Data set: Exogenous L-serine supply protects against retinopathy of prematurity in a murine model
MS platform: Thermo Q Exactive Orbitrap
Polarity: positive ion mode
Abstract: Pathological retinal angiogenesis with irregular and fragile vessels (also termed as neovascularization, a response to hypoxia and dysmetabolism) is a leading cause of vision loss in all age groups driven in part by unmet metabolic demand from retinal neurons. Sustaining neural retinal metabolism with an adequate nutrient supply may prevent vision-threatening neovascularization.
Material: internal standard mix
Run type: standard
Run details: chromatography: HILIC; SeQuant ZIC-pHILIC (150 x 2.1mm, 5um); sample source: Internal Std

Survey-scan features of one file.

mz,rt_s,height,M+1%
144.950,513,4.3e4,-
193.001,513,4.3e4,-
138.122,513,3.2e4,-
208.934,513,3.0e4,-
200.967,513,1.4e4,-
230.915,513,1.4e4,-
259.122,513,8.6e3,-
221.844,513,8.2e3,-
134.071,513,7.7e3,-
152.106,513,7.0e3,-
181.014,513,6.9e3,-
92.095,515,5.6e4,-
147.011,515,5.5e4,-
153.070,515,5.5e4,-
88.458,515,9.8e3,-
100.646,515,7.9e3,-
462.153,515,7.8e3,-
179.060,515,7.6e3,-
244.190,515,7.0e3,-
266.013,515,6.9e3,-
683.956,515,6.8e3,-
108.081,515,6.6e3,-
178.053,516,2.5e4,-
109.050,516,1.7e4,-
106.062,516,1.6e4,-
287.994,516,1.5e4,-
109.084,516,1.3e4,-
306.179,516,1.1e4,-
174.038,516,1.1e4,-
118.032,516,8.8e3,-
391.283,516,8.5e3,-
175.052,516,7.9e3,-
240.027,516,7.9e3,-
827.594,516,6.8e3,-
111.059,518,4.8e4,-
138.077,518,3.5e4,-
89.042,518,2.3e4,-
139.048,518,2.1e4,-
216.009,518,1.6e4,-
89.024,518,1.6e4,-
212.896,518,1.4e4,-
235.045,518,9.9e3,-
293.062,518,8.7e3,-
110.063,518,7.7e3,-
108.066,518,7.6e3,-
574.719,518,7.1e3,-
905.812,518,6.4e3,-
227.113,519,1.2e4,-
154.056,519,1.2e4,-
78.068,519,6.8e3,-
108.060,520,3.9e4,-
100.040,520,1.8e4,-
157.064,520,1.7e4,-
78.357,520,1.1e4,-
133.995,520,7.9e3,-
349.082,520,6.5e3,-
154.065,520,6.2e3,-
93.036,520,6.2e3,-
128.045,520,6.2e3,-
108.011,522,1.2e4,-
93.056,522,9.6e3,-
219.991,522,9.1e3,-
122.008,522,6.8e3,-
259.019,523,5.1e4,-
234.048,523,4.9e4,-
138.078,523,3.1e4,-
177.087,523,1.4e4,-
323.133,523,9.9e3,-
172.042,523,9.3e3,-
279.231,523,6.1e3,-
261.018,524,2.0e4,-
132.095,524,2.0e4,-
217.993,524,1.8e4,-
150.058,524,1.4e4,-
379.237,524,6.9e3,-
141.102,524,6.3e3,-
177.127,524,6.0e3,-
121.040,526,2.6e4,-
82.945,526,1.5e4,-
372.149,526,6.9e3,-
80.948,527,4.2e4,-
156.983,527,1.2e4,-
127.075,527,7.1e3,-
167.025,527,6.3e3,-
96.922,528,1.8e4,-
250.085,530,8.0e3,-
447.346,530,7.6e3,-
134.117,530,6.3e3,-
192.032,530,6.0e3,-
144.065,531,7.1e3,-
257.954,531,7.0e3,-
174.112,531,7.0e3,-
144.138,531,6.9e3,-
184.060,531,6.8e3,-
222.024,531,6.7e3,-
353.935,532,1.2e4,-
164.091,532,1.1e4,-
140.959,532,9.2e3,-
120.081,532,9.0e3,-
159.047,532,8.0e3,-
